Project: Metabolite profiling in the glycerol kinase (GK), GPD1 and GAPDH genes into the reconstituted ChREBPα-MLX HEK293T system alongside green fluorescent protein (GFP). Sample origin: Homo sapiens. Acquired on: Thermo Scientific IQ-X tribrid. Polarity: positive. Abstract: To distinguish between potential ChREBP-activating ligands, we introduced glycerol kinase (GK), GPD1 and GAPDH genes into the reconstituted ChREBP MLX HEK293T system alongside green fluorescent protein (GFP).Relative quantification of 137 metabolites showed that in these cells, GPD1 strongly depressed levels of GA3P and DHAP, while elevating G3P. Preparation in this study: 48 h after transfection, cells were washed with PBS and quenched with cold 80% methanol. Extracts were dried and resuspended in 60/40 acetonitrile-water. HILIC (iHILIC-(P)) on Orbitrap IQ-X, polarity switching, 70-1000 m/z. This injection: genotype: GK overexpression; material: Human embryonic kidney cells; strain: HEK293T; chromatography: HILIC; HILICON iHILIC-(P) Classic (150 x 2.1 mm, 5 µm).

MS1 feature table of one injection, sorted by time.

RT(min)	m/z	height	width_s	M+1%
8.57	196.961	2.1e5	6	-
8.57	349.055	1.7e5	9	12
8.57	137.046	7.7e4	9	-
8.57	180.087	4.0e4	32	-
8.60	379.129	6.0e5	9	16
8.60	248.088	4.6e5	10	9
8.60	279.048	3.4e5	6	-
8.60	198.098	2.5e5	9	-
8.60	305.081	2.3e5	9	-
8.60	645.961	1.4e5	7	-
8.60	261.120	1.4e5	7	-
8.60	150.055	1.1e5	26	-
8.60	414.885	1.0e5	7	-
8.60	451.241	8.0e4	9	-
8.60	613.160	7.3e4	14	28
8.60	639.074	6.9e4	7	-
8.60	631.978	6.9e4	7	-
8.60	287.070	5.2e4	6	-
8.60	745.914	4.8e4	7	-
8.60	482.138	4.6e4	7	-
8.60	287.034	4.1e4	7	-
8.60	567.971	4.1e4	9	-
8.60	231.062	4.0e4	7	-
8.60	203.007	3.9e4	18	-
8.60	259.957	3.6e4	9	-
8.60	357.056	3.2e4	6	-
8.60	181.071	3.2e4	6	-
8.62	102.128	4.1e5	12	10
8.62	348.071	2.8e5	9	9
8.62	465.994	2.8e5	9	10
8.62	142.027	2.7e5	7	-
8.62	233.042	1.7e5	7	-
8.62	450.020	1.6e5	9	-
8.62	184.066	1.0e5	15	-
8.62	107.008	9.0e4	9	-
8.62	762.104	7.7e4	6	-
8.62	508.172	7.5e4	9	-
8.62	107.011	7.2e4	9	-
8.62	149.064	6.9e4	26	-
8.62	611.104	6.4e4	9	-
8.62	547.984	6.2e4	6	-
8.62	373.031	6.0e4	7	-
8.62	454.034	5.1e4	9	-
8.62	135.065	4.8e4	7	-
8.62	120.012	4.1e4	7	-
8.65	102.055	5.0e5	20	5
8.65	247.094	2.5e5	9	-
8.65	323.091	1.7e5	7	-
8.65	393.145	1.6e5	7	16
8.65	310.087	1.4e5	29	-
8.65	437.135	1.4e5	6	-
8.65	311.091	1.1e5	7	-
8.65	356.102	1.0e5	6	-
8.65	639.125	9.4e4	6	-
8.65	97.029	8.1e4	14	-
8.65	179.049	6.9e4	35	-
8.65	506.015	5.4e4	6	-
8.65	164.074	5.2e4	9	-
8.65	468.018	4.8e4	6	-
8.65	213.016	4.4e4	6	-
8.65	893.023	4.2e4	7	-
8.65	116.076	4.1e4	15	-
8.65	204.051	4.1e4	12	-
8.65	301.018	3.8e4	6	-
8.65	616.087	3.5e4	6	-
8.65	735.121	3.5e4	7	-
8.67	413.117	1.8e5	6	-
8.67	291.119	1.2e5	12	-
8.67	376.136	5.3e4	6	-
8.67	358.075	5.0e4	8	-
8.67	230.066	4.6e4	14	-
8.67	156.066	3.3e4	21	-
8.70	147.079	5.0e4	21	-
8.73	187.072	7.9e4	9	-
8.73	200.092	3.1e4	8	-
8.75	324.060	1.9e5	8	-
8.75	132.071	8.2e4	14	-
8.75	228.117	4.3e4	9	-
8.75	419.106	4.2e4	8	-
8.78	102.128	5.5e5	9	-
8.78	194.085	2.8e5	48	9
8.78	202.071	2.8e5	14	-
8.78	348.141	1.6e5	6	-
8.78	349.118	1.4e5	31	-
8.78	290.146	1.3e5	9	-
8.78	338.085	1.3e5	6	-
8.78	261.037	1.2e5	8	-
8.78	228.089	1.1e5	12	-
8.78	228.113	1.1e5	15	-
8.78	319.162	9.6e4	6	-
8.78	260.053	9.2e4	9	-
8.78	219.098	7.4e4	36	-
8.78	167.082	7.4e4	63	-
8.78	228.110	7.0e4	18	-
8.78	346.021	6.8e4	12	-
8.78	465.184	4.9e4	9	-
8.78	487.117	4.5e4	6	-
8.78	166.098	4.2e4	78	-
8.78	338.103	3.7e4	9	-
8.78	365.208	3.5e4	15	-
8.80	385.128	6.1e5	8	16
8.80	379.129	5.3e5	9	14
8.80	277.103	3.2e5	6	-
8.80	145.050	2.3e5	8	-
8.80	367.118	2.0e5	8	-
8.80	298.994	9.5e4	8	-
8.80	166.073	6.9e4	9	-
8.80	283.019	6.7e4	9	-
8.80	99.044	5.8e4	8	-
8.80	278.064	5.5e4	8	-
8.80	319.073	5.3e4	6	-
8.80	127.039	4.3e4	8	-
8.80	423.084	4.1e4	6	-
8.80	461.200	3.2e4	6	-
8.80	220.083	3.1e4	9	-
8.83	264.040	2.4e5	11	-
8.83	109.029	2.2e5	8	-
8.83	233.113	1.8e5	8	-
8.83	941.910	1.6e5	11	-
8.83	941.827	1.5e5	9	-
8.83	941.994	1.3e5	12	-
8.83	238.094	5.9e4	8	-
8.83	447.184	5.1e4	6	-
8.83	869.765	4.7e4	11	-
8.83	869.611	4.2e4	8	-
8.83	748.299	3.6e4	6	-
8.86	354.124	3.8e5	9	17
8.86	304.162	2.1e5	8	-
8.86	264.102	2.1e5	8	-
8.86	372.134	5.5e4	8	-
8.86	369.135	5.0e4	9	-
8.86	263.053	4.7e4	11	-
8.86	305.135	3.7e4	12	-
8.88	912.165	1.2e5	8	36
8.88	941.743	1.1e5	9	98
8.88	134.045	1.1e5	9	-
8.88	942.244	7.6e4	15	-
8.88	869.379	6.9e4	11	-
8.88	468.122	6.8e4	8	-
8.88	351.124	6.5e4	8	-
8.88	173.056	5.7e4	9	-
8.88	869.843	5.0e4	6	-
8.88	869.687	3.2e4	9	-
8.88	227.126	3.2e4	19	-
8.91	250.094	3.6e5	11	13
8.91	338.077	3.2e5	8	-
8.91	184.049	1.7e5	9	-
8.91	941.660	9.2e4	11	111
8.91	394.092	6.0e4	8	-
8.91	110.071	5.4e4	15	-
8.91	942.329	5.0e4	8	-
8.91	99.785	3.7e4	9	-
8.91	170.093	3.7e4	39	-
8.91	218.125	3.6e4	8	-
8.91	148.043	3.6e4	14	-
8.91	264.090	3.4e4	12	-
8.91	190.054	3.3e4	8	-
8.91	114.061	3.2e4	17	-
8.93	245.057	6.0e5	9	5
8.93	175.054	4.3e5	9	6
8.93	178.053	4.2e5	11	8
8.93	224.073	2.9e5	6	-
8.93	88.022	2.8e5	9	-
8.93	176.038	2.7e5	11	-
8.93	250.051	1.5e5	14	-
8.93	561.198	1.3e5	9	36
8.93	221.059	1.1e5	11	-
8.93	177.069	1.0e5	6	-
8.93	451.168	9.4e4	8	-
8.93	445.143	8.0e4	8	-
8.93	129.048	7.7e4	9	-
8.93	239.070	7.3e4	9	-
8.93	136.043	6.4e4	9	-
8.93	278.995	5.9e4	11	-
8.93	173.038	5.3e4	11	-
8.93	158.027	4.9e4	11	-
8.93	88.039	4.5e4	11	-
8.93	161.027	4.3e4	12	-
8.93	191.049	3.1e4	11	-
8.93	206.048	3.1e4	6	-
8.93	213.994	3.1e4	6	-
8.96	276.156	2.5e5	8	-
8.96	262.140	1.1e5	15	-
8.96	194.049	4.8e4	23	-
8.96	934.362	3.5e4	6	-
8.96	114.037	3.2e4	9	-
8.98	310.114	4.4e5	9	10
8.98	492.009	2.8e5	8	10
8.98	272.053	1.9e5	9	-
8.98	232.141	1.3e5	8	-
8.98	132.083	1.2e5	17	-
8.98	132.071	9.4e4	11	-
8.98	185.116	9.2e4	14	-
8.98	174.076	5.9e4	8	-
8.98	163.054	4.8e4	36	-
8.98	360.141	4.6e4	11	-
8.98	204.134	4.3e4	8	-
8.98	920.348	3.5e4	6	-
8.98	346.125	3.1e4	11	-
9.01	262.051	2.8e5	31	-
9.01	789.130	2.6e5	8	27
9.01	243.027	2.6e5	8	-
9.01	261.037	1.4e5	6	-
9.01	219.006	1.0e5	8	-
9.01	237.016	8.5e4	9	-
9.01	273.055	7.0e4	8	-
9.01	365.113	6.6e4	8	-
9.01	184.066	5.9e4	12	-
9.01	513.978	5.2e4	8	-
9.01	291.065	4.6e4	8	-
9.01	271.183	4.3e4	22	-
9.01	171.006	3.5e4	8	-
9.01	287.177	3.1e4	8	-
9.01	374.157	3.0e4	15	-
9.04	228.089	1.0e5	23	-
9.04	348.141	9.1e4	6	-
9.06	422.037	6.1e5	9	9
9.06	303.048	2.5e5	23	-
9.06	567.063	1.3e5	9	-
9.06	97.029	1.2e5	9	-
9.06	809.012	9.7e4	8	-
9.06	307.033	5.9e4	8	-
9.06	274.972	5.1e4	6	-
9.06	228.117	3.5e4	25	-
9.09	134.045	2.2e5	8	-
9.09	177.051	2.0e5	8	-
9.09	605.019	1.6e5	11	-
9.09	589.045	1.0e5	9	-
9.09	228.110	9.1e4	25	-
9.09	323.091	6.0e4	9	-
9.09	292.983	4.6e4	8	-
9.09	219.134	4.0e4	11	-
9.11	277.103	3.1e5	6	-
9.11	273.037	2.7e5	11	-
9.11	291.119	2.0e5	11	-
9.11	352.093	6.5e4	13	-
9.11	291.048	4.6e4	8	-
9.11	259.093	4.2e4	6	-
9.14	318.041	3.0e5	8	-
9.14	482.997	2.6e5	8	10
9.14	190.108	2.0e5	27	-
9.14	500.024	2.0e5	8	-
9.14	99.055	1.9e5	51	-
9.14	194.118	1.6e5	48	-
9.14	100.112	1.5e5	28	-
9.14	504.967	1.3e5	8	22
9.14	306.077	1.2e5	22	-
9.14	158.154	1.2e5	63	-
9.14	239.139	1.2e5	31	-
9.14	207.124	7.6e4	48	-
9.14	117.066	7.1e4	47	-
9.14	431.178	6.5e4	9	-
9.14	236.164	6.0e4	9	-
9.14	186.017	3.9e4	6	-
9.14	334.082	3.9e4	27	-
9.14	383.218	3.9e4	14	-
9.14	257.150	3.8e4	30	-
9.14	290.269	3.5e4	42	-
9.14	309.130	3.3e4	22	-
9.14	82.053	3.3e4	78	-
9.14	265.633	3.2e4	6	-
9.17	338.102	9.1e4	8	-
9.17	985.710	4.9e4	16	-
9.17	234.077	4.6e4	17	-
9.19	290.146	5.9e4	9	-
9.19	463.096	4.1e4	9	-
9.19	294.091	3.9e4	9	-
9.19	977.369	3.2e4	6	-
9.22	291.130	2.8e5	8	-
9.22	95.060	1.1e5	45	-
9.22	266.056	7.1e4	16	-
9.22	250.082	6.0e4	17	-
9.22	112.087	6.0e4	39	-
9.22	152.057	5.8e4	9	-
9.22	346.048	5.4e4	13	-
9.22	265.112	4.9e4	19	-
9.22	332.075	4.6e4	14	-
9.22	903.734	4.1e4	11	-
9.22	151.097	3.7e4	71	-
9.22	174.896	3.5e4	9	-
9.22	188.176	3.4e4	19	-
9.24	364.066	5.2e5	8	13
9.24	146.118	1.6e5	13	-
9.24	538.085	9.0e4	8	-
9.24	464.193	3.9e4	9	-
9.24	228.083	3.1e4	19	-
9.27	426.092	4.5e4	8	-
9.30	417.163	1.0e5	13	-
9.30	767.009	6.4e4	9	-
9.30	906.283	5.7e4	9	-
9.32	348.141	3.8e5	6	14
9.32	88.112	3.1e5	12	7
9.32	830.509	2.7e5	11	-
9.32	158.027	2.3e5	8	-
9.32	905.917	1.9e5	8	-
9.32	906.100	1.6e5	12	-
9.32	906.192	1.5e5	9	-
9.32	905.827	1.3e5	9	-
9.32	334.125	1.3e5	6	-
9.32	830.259	1.3e5	8	237
9.32	766.779	1.3e5	9	-
9.32	375.115	1.2e5	6	-
9.32	311.971	1.1e5	6	-
9.32	442.966	1.1e5	6	-
9.32	228.113	9.6e4	25	-
9.32	712.010	6.4e4	9	-
9.32	996.610	5.8e4	8	-
9.32	767.087	5.8e4	6	-
9.32	295.997	5.6e4	8	-
9.32	712.153	5.4e4	8	-
9.32	996.207	5.2e4	8	92
9.32	712.081	5.2e4	8	-
9.32	905.645	5.2e4	14	-
9.32	903.902	5.1e4	8	-
9.32	229.097	5.0e4	51	-
9.32	226.144	5.0e4	51	-
9.32	311.091	4.9e4	9	-
9.32	426.992	4.8e4	6	-
9.32	712.225	4.4e4	8	-
9.32	362.120	4.0e4	6	-
9.32	906.465	3.9e4	18	-
9.32	359.086	3.8e4	9	-
9.32	116.075	3.8e4	33	-
9.32	130.032	3.2e4	6	-
9.35	225.016	4.2e5	8	-
9.35	261.037	3.6e5	8	-
9.35	243.027	2.9e5	8	-
9.35	127.039	2.6e5	8	-
9.35	830.426	2.5e5	11	97
9.35	830.342	2.3e5	9	123
9.35	278.064	2.1e5	8	-
9.35	766.701	1.8e5	8	-
9.35	830.843	1.5e5	12	-
9.35	442.148	1.4e5	8	-
9.35	207.006	1.3e5	8	-
9.35	766.855	1.2e5	9	-
9.35	427.096	1.1e5	8	-
9.35	98.984	1.1e5	8	-
9.35	905.735	9.2e4	11	-
9.35	766.932	8.2e4	9	-
9.35	298.993	7.3e4	8	-
9.35	352.093	6.6e4	9	-
9.35	996.509	6.4e4	6	-
9.35	996.409	6.0e4	11	-
9.35	906.373	5.7e4	18	-
9.35	114.069	5.5e4	31	-
9.35	283.019	5.5e4	6	-
9.35	830.174	5.4e4	11	37
9.35	996.308	4.9e4	12	63
9.35	219.098	4.6e4	27	-
9.35	272.154	3.9e4	6	-
9.35	295.094	3.5e4	6	-
9.35	270.014	3.4e4	6	-
9.35	234.109	3.4e4	8	-
9.35	155.011	3.3e4	8	-
9.38	766.624	1.1e5	8	-
9.38	333.059	1.1e5	8	-
9.38	295.150	9.5e4	17	-
9.38	145.097	7.6e4	12	-
9.38	132.083	6.9e4	11	-
9.38	711.938	5.3e4	11	-
9.38	400.245	4.9e4	30	-
9.38	766.547	4.5e4	17	-
9.38	214.100	3.7e4	8	-
9.40	337.172	4.9e5	8	9
9.40	319.114	2.0e5	8	-
9.40	906.009	1.4e5	12	-
9.40	327.597	1.2e5	9	30
9.40	481.107	8.8e4	12	-
9.40	195.977	8.7e4	8	-
9.40	768.033	7.1e4	6	-
9.40	781.011	5.7e4	8	-
9.40	831.093	4.8e4	12	-
9.43	654.186	1.7e5	11	24
9.43	772.040	3.7e4	8	-
9.45	97.991	2.0e5	8	-
9.45	567.929	1.1e5	12	23
9.45	124.041	6.9e4	11	-
9.45	291.155	3.0e4	11	-
9.48	123.040	6.3e5	11	5
9.48	547.000	3.8e5	9	18
9.48	586.977	2.9e5	7	-
9.48	545.955	2.5e5	11	13
9.48	627.950	1.8e5	12	26
9.48	309.166	1.7e5	12	13
9.48	139.018	1.6e5	11	-
9.48	589.010	9.3e4	7	-
9.48	141.051	7.4e4	11	-
9.48	592.969	7.1e4	7	50
9.48	551.955	6.9e4	12	33
9.48	127.000	6.9e4	9	-
9.48	127.003	5.9e4	7	-
9.48	100.024	5.2e4	11	-
9.48	633.996	4.3e4	6	-
9.48	115.218	4.1e4	7	-
9.48	132.492	3.9e4	9	-
9.48	165.051	3.8e4	9	-
9.48	547.982	3.5e4	9	-
9.48	654.969	3.2e4	6	-
9.48	132.495	3.0e4	9	-
